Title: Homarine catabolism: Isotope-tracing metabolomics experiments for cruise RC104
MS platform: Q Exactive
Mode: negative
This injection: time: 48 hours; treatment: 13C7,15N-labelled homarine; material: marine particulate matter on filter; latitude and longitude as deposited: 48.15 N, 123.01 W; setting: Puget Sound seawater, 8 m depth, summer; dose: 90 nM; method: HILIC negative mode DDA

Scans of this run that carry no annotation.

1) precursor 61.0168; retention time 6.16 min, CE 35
abundant [over 20%]: [60.9918]

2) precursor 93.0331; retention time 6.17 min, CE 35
abundant [over 20%]: [93.0332]
low abundance [up to 5%]: [65.0132 65.0383 65.9972 73.0102 74.9894]

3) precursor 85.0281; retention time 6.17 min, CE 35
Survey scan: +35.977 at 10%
abundant [over 20%]: [68.9550 85.0282]

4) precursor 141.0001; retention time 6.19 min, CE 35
abundant [over 20%]: [63.9612 74.9925 141.0005]
less abundant [5 to 20%]: [80.0174 83.1046 93.0332]

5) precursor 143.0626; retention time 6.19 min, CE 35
abundant [over 20%]: [76.0274 86.0631 98.0631 98.0693 99.0664 99.9245]

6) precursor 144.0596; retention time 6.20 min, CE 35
abundant [over 20%]: [86.0630 99.0663 99.9244]
less abundant [5 to 20%]: [63.0123 69.9476 71.0441 72.9090]

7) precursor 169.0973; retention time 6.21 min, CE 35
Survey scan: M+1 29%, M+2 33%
abundant [over 20%]: [169.0972]
less abundant [5 to 20%]: [61.9871 84.9498 125.0961 152.0605]
low abundance [up to 5%]: [84.0202 119.8624 125.0600]

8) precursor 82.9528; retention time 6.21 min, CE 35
abundant [over 20%]: [82.9528]
less abundant [5 to 20%]: [66.9579]

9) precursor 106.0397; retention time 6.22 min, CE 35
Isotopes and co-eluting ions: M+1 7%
abundant [over 20%]: [106.0398]
less abundant [5 to 20%]: [64.0180 65.0132]
low abundance [up to 5%]: [59.9952 70.0782 79.0288]

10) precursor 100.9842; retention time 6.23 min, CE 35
abundant [over 20%]: [56.9945 60.9919]
less abundant [5 to 20%]: [58.0287 59.0488 63.9990 66.8828 97.0604]

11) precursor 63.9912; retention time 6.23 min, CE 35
abundant [over 20%]: [63.9914]
less abundant [5 to 20%]: [63.9994]
low abundance [up to 5%]: [63.9612]

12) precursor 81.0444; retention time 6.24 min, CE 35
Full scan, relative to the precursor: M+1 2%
abundant [over 20%]: [81.0446]
less abundant [5 to 20%]: [65.0133]
low abundance [up to 5%]: [64.0180]

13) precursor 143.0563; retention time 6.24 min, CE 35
abundant [over 20%]: [98.0629 98.0693 99.0439 99.0664 99.9246 126.1277 126.8595 143.0562]

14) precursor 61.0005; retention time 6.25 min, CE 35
abundant [over 20%]: [60.9918]

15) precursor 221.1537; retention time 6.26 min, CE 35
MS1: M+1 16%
abundant [over 20%]: [221.1542]
low abundance [up to 5%]: [56.9946 71.0337 71.0491 78.9578 96.0447 96.9588 127.0754 164.0830 207.1385]

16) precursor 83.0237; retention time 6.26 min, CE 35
abundant [over 20%]: [66.9579 83.0238]

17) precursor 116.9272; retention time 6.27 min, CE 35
abundant [over 20%]: [99.9245 116.9273]
low abundance [up to 5%]: [57.0333 71.0489 73.0282 74.9459 76.9297 79.8707 90.0085]

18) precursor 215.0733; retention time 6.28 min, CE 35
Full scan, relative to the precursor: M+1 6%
abundant [over 20%]: [66.9648 215.0734]
less abundant [5 to 20%]: [65.9570 147.0998 149.1154]
low abundance [up to 5%]: [92.0493 93.0526 142.9963 143.9997 144.0079]

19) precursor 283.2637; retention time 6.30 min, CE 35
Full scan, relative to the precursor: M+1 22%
abundant [over 20%]: [283.2639]
low abundance [up to 5%]: [216.3871]

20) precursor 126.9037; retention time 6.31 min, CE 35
abundant [over 20%]: [126.9038]
low abundance [up to 5%]: [50.9589 64.0897 66.9129 78.9725 83.0487 118.0586 123.1387]

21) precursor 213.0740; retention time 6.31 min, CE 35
abundant [over 20%]: [213.0778]
less abundant [5 to 20%]: [63.9612 64.9690 147.0997 149.1154]
low abundance [up to 5%]: [92.0492 93.0526 136.0426 141.0004 142.0040]

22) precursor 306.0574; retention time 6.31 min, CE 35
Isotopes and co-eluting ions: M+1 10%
abundant [over 20%]: [61.9871]
low abundance [up to 5%]: [94.9797 220.0977]

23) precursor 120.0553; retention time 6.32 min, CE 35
abundant [over 20%]: [120.0555]
less abundant [5 to 20%]: [61.9871]
low abundance [up to 5%]: [51.9238 65.9974 75.8906 75.9024 93.0333 103.9186]

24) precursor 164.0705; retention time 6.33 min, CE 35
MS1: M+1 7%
abundant [over 20%]: [72.0078 147.0441 164.0708]
low abundance [up to 5%]: [91.0540 92.0462 120.0445 148.0475]

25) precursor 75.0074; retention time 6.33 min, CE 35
abundant [over 20%]: [75.0075]
less abundant [5 to 20%]: [59.9660]
low abundance [up to 5%]: [52.7743 59.2366 61.8560 69.8810 72.5108 72.6200]

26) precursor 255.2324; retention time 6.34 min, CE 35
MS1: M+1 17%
abundant [over 20%]: [255.2327]

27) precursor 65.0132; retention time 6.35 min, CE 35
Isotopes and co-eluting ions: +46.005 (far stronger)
abundant [over 20%]: [65.0132]
low abundance [up to 5%]: [50.2076]

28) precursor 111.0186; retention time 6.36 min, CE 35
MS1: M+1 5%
abundant [over 20%]: [111.0187]
low abundance [up to 5%]: [58.9823 71.0039 89.8963]

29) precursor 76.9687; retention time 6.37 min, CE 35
abundant [over 20%]: [76.9688]
low abundance [up to 5%]: [59.9660 59.9840]

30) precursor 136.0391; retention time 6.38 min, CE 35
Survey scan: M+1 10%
abundant [over 20%]: [63.9611 63.9825 87.1016 92.0492 136.0393]

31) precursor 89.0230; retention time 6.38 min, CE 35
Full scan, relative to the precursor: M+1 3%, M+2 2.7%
abundant [over 20%]: [89.0231]
low abundance [up to 5%]: [64.9685 71.0126 87.0074]

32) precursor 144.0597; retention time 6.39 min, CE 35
abundant [over 20%]: [65.0132 69.8929 86.0630 99.0664 99.9244]
less abundant [5 to 20%]: [65.9973 66.9292 72.0167 91.0557]

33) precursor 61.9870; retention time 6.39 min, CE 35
abundant [over 20%]: [61.9871]
less abundant [5 to 20%]: [61.9951]

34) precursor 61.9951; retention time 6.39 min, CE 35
abundant [over 20%]: [61.9871]
less abundant [5 to 20%]: [61.9951]

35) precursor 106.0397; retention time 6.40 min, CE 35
abundant [over 20%]: [106.0398]
less abundant [5 to 20%]: [64.0180 65.0132]
low abundance [up to 5%]: [59.9953]

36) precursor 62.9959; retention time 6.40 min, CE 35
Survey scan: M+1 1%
abundant [over 20%]: [62.9961]

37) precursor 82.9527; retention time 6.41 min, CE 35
abundant [over 20%]: [82.9529]
less abundant [5 to 20%]: [66.9580]

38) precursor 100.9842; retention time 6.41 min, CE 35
abundant [over 20%]: [56.9945 58.0286 60.9918]
less abundant [5 to 20%]: [51.9368 76.0157 95.0653]

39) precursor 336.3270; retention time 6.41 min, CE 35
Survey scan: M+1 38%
abundant [over 20%]: [336.3271]
low abundance [up to 5%]: [58.0286 72.9468 79.9454 84.1025 322.8968]

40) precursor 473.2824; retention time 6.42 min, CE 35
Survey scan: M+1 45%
abundant [over 20%]: [473.2823]
less abundant [5 to 20%]: [205.1592]
low abundance [up to 5%]: [115.1020 238.0602 267.1150 294.2334 339.2507 421.2428 457.2513 464.2050]

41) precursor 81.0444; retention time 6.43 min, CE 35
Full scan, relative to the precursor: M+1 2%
abundant [over 20%]: [81.0445]
less abundant [5 to 20%]: [64.0180 65.0132]

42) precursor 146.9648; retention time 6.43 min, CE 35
abundant [over 20%]: [61.9871]
low abundance [up to 5%]: [54.9018 75.9312 91.0287 98.8615 119.0240 135.9238]

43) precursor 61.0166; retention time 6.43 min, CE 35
abundant [over 20%]: [60.9918]

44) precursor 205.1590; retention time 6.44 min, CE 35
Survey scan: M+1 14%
abundant [over 20%]: [205.1591]
low abundance [up to 5%]: [56.9945 59.9839 166.0533 189.1279]

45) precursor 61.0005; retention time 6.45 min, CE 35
abundant [over 20%]: [60.9918]

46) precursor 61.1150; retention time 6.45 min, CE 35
abundant [over 20%]: [60.9918]

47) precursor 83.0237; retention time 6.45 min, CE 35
abundant [over 20%]: [66.9579 83.0238]

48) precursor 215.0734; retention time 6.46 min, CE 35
abundant [over 20%]: [66.9648 215.0734]
less abundant [5 to 20%]: [65.9570 147.0997 149.1154]
low abundance [up to 5%]: [92.0492 93.0526 142.9962 143.9997 144.0077]

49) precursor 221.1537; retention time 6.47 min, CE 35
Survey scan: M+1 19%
abundant [over 20%]: [221.1541]
low abundance [up to 5%]: [62.9707 78.9578 79.9560 96.9587 121.0284 127.0755 150.0150 164.0831 207.1384]

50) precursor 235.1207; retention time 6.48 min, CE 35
abundant [over 20%]: [177.0913 235.1210]
less abundant [5 to 20%]: [217.1104 218.0944 220.0976]
low abundance [up to 5%]: [190.0990 207.1382 216.1024 217.0863 220.1462]

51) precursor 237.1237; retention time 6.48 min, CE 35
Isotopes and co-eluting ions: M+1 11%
abundant [over 20%]: [237.1239]
less abundant [5 to 20%]: [193.1339]
low abundance [up to 5%]: [87.8925 94.9792 150.1275 152.9952 173.2165]

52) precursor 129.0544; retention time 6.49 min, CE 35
abundant [over 20%]: [72.6667 79.3754 79.5076 87.1947 92.5459 102.4251 113.8130 129.0543]

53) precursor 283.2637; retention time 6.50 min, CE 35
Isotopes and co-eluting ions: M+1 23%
abundant [over 20%]: [283.2639]
low abundance [up to 5%]: [189.1026]

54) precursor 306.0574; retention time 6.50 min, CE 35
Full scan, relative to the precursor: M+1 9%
abundant [over 20%]: [61.9871]
low abundance [up to 5%]: [94.9795 100.0426 166.0534 184.0528 220.1007 220.1128]

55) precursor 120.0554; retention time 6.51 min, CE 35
abundant [over 20%]: [120.0554]
less abundant [5 to 20%]: [61.9870]
low abundance [up to 5%]: [50.0491 52.9377 65.9973 76.9258 78.8916 79.0289 103.9189]

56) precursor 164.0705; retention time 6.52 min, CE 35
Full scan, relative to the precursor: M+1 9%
abundant [over 20%]: [72.0078 147.0441 164.0707]
low abundance [up to 5%]: [91.0539 92.0462 120.0442 121.0283 148.0475 149.0085]

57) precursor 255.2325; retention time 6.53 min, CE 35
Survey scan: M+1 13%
abundant [over 20%]: [255.2327]

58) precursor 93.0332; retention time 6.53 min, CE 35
abundant [over 20%]: [93.0333]
low abundance [up to 5%]: [65.0132 65.0384 65.9972 73.0102 74.9895 83.9077]

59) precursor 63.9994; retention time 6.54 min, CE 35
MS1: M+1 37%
abundant [over 20%]: [63.9913 63.9994]
low abundance [up to 5%]: [63.9612]

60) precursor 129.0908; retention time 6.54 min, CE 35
abundant [over 20%]: [129.0909]
less abundant [5 to 20%]: [72.6965 79.3521 86.6418 100.3398 113.0308]

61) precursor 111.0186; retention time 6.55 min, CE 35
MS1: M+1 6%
abundant [over 20%]: [111.0187]
low abundance [up to 5%]: [52.9434 80.0659]

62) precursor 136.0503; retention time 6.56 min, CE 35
abundant [over 20%]: [65.0133 136.0510]

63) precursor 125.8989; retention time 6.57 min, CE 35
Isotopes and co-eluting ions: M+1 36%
abundant [over 20%]: [125.8987]
low abundance [up to 5%]: [57.4213 58.6592 60.7476 65.3338 69.6610 70.3686 76.2311 93.4343 121.9992]

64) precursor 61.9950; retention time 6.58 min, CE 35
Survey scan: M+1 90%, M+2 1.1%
abundant [over 20%]: [61.9871 61.9951]

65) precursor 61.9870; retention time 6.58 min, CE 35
abundant [over 20%]: [61.9871 61.9951]

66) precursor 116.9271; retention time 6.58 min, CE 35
abundant [over 20%]: [116.9273]
less abundant [5 to 20%]: [99.9245]
low abundance [up to 5%]: [56.9346 60.9919 71.0489 73.0282 76.0362 76.1085 90.0084]

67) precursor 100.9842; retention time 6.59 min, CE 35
abundant [over 20%]: [56.9945 60.9919]
less abundant [5 to 20%]: [58.0285 74.9923]

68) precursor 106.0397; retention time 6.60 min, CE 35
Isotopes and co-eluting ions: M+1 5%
abundant [over 20%]: [106.0398]
less abundant [5 to 20%]: [64.0180 65.0133]
low abundance [up to 5%]: [59.9953]

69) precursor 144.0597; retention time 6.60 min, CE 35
abundant [over 20%]: [99.9244]
less abundant [5 to 20%]: [65.9973 85.0360]

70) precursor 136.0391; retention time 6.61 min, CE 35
abundant [over 20%]: [51.9960 63.9032 92.0242 92.0492 93.0275 95.0236 118.0398 136.0393]

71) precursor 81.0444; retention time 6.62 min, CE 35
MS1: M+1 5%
abundant [over 20%]: [81.0445]
less abundant [5 to 20%]: [64.0180 65.0132]

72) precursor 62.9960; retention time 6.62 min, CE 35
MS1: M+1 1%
abundant [over 20%]: [62.9961]

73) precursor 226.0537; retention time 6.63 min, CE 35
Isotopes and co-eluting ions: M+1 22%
abundant [over 20%]: [57.0333 141.0004 156.0115 226.0536]
less abundant [5 to 20%]: [61.9870 92.0492 223.0474]
low abundance [up to 5%]: [93.0331 202.2538 208.1697]

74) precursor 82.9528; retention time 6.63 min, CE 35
abundant [over 20%]: [82.9528]
less abundant [5 to 20%]: [66.9579]

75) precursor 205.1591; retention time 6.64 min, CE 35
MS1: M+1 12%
abundant [over 20%]: [205.1591]
low abundance [up to 5%]: [56.9945 59.9840 125.8989 166.0534 189.1273]

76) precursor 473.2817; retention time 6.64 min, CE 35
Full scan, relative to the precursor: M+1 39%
abundant [over 20%]: [473.2822]
less abundant [5 to 20%]: [205.1594]
low abundance [up to 5%]: [97.0366 116.9432 203.8317 217.0662 218.2337 302.0178 306.8586 457.2516]

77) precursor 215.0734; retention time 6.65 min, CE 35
abundant [over 20%]: [66.9648 215.0734]
less abundant [5 to 20%]: [65.9570 143.9997 147.0997 149.1153]
low abundance [up to 5%]: [93.0527 138.0382 142.9962 144.0079]

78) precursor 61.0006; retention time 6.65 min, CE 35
abundant [over 20%]: [60.9918]

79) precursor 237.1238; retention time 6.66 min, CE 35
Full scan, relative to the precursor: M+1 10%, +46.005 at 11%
abundant [over 20%]: [237.1239]
less abundant [5 to 20%]: [193.1340]
low abundance [up to 5%]: [85.9025 94.9794 113.0306 116.0410 124.8727 150.1276 152.0012 157.0120]

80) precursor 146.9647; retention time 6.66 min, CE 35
abundant [over 20%]: [61.9871]
low abundance [up to 5%]: [59.0127 63.8967 107.9765 119.0238]

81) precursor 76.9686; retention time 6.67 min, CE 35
abundant [over 20%]: [76.9687]
low abundance [up to 5%]: [59.9660 59.9840]

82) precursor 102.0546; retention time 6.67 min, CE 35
abundant [over 20%]: [61.9871 73.0282 102.0547]
less abundant [5 to 20%]: [96.0130]
low abundance [up to 5%]: [62.9330 63.9706 64.0028]

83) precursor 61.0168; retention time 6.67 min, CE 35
abundant [over 20%]: [60.9918]

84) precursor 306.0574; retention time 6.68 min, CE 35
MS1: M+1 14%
abundant [over 20%]: [61.9871]
less abundant [5 to 20%]: [94.9795]
low abundance [up to 5%]: [83.9862 97.0474 100.0423 111.8558 112.9671 118.0544 166.0535 184.0526]

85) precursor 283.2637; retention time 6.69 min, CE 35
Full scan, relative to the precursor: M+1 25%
abundant [over 20%]: [283.2640]
low abundance [up to 5%]: [149.1072 189.1025]

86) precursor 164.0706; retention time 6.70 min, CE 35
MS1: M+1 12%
abundant [over 20%]: [72.0078 147.0440 164.0707]
low abundance [up to 5%]: [61.9870 66.0084 91.0538 92.0462 120.0442 121.0280 148.0472]

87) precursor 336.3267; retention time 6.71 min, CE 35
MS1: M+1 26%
abundant [over 20%]: [336.3272]
less abundant [5 to 20%]: [218.7817]
low abundance [up to 5%]: [51.0601 58.0285 67.9793 85.9602 151.1322 178.1854 178.2100 313.7213]

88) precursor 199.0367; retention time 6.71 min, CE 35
abundant [over 20%]: [78.9578 124.9997 199.0370]
less abundant [5 to 20%]: [152.9949 171.0055]
low abundance [up to 5%]: [155.0818 180.9986]

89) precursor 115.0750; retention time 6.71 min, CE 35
abundant [over 20%]: [59.0126 115.0752]
less abundant [5 to 20%]: [61.0195 71.0126 71.0489 73.0393 97.9301]
low abundance [up to 5%]: [64.0892 81.9024 107.0191]

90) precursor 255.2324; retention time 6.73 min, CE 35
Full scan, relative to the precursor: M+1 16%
abundant [over 20%]: [255.2328]

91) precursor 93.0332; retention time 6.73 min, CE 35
abundant [over 20%]: [93.0333]
low abundance [up to 5%]: [51.9769 65.0133 65.0383 65.0433 65.9973 73.0102 74.9895]

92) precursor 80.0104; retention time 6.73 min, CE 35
abundant [over 20%]: [75.8681]

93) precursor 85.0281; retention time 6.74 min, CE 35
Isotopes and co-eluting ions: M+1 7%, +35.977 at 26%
abundant [over 20%]: [68.9550 85.0282]

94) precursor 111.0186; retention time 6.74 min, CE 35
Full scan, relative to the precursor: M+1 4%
abundant [over 20%]: [111.0188]
low abundance [up to 5%]: [66.0351 70.1033 80.0962 85.8811]

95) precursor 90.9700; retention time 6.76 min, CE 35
abundant [over 20%]: [50.0024 59.0126 74.9895 90.9700]
less abundant [5 to 20%]: [59.9661 75.9608]
low abundance [up to 5%]: [55.0493 72.9284]

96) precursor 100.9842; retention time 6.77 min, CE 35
abundant [over 20%]: [56.9945 58.0286 60.9919]
less abundant [5 to 20%]: [54.9850 57.0332 62.9100 73.9222]

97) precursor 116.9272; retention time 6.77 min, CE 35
abundant [over 20%]: [116.9273]
less abundant [5 to 20%]: [99.9244]
low abundance [up to 5%]: [53.0583 71.0489 73.0282]

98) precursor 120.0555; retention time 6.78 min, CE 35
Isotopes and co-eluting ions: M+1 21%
abundant [over 20%]: [120.0555]
less abundant [5 to 20%]: [61.9871 79.0289 103.9191]
low abundance [up to 5%]: [63.9646 65.0133 116.9030]

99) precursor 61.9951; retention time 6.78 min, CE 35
abundant [over 20%]: [61.9871 61.9951]
low abundance [up to 5%]: [60.9919]

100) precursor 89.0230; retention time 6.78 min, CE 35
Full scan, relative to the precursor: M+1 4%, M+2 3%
abundant [over 20%]: [89.0231]
low abundance [up to 5%]: [71.0126 87.0075]
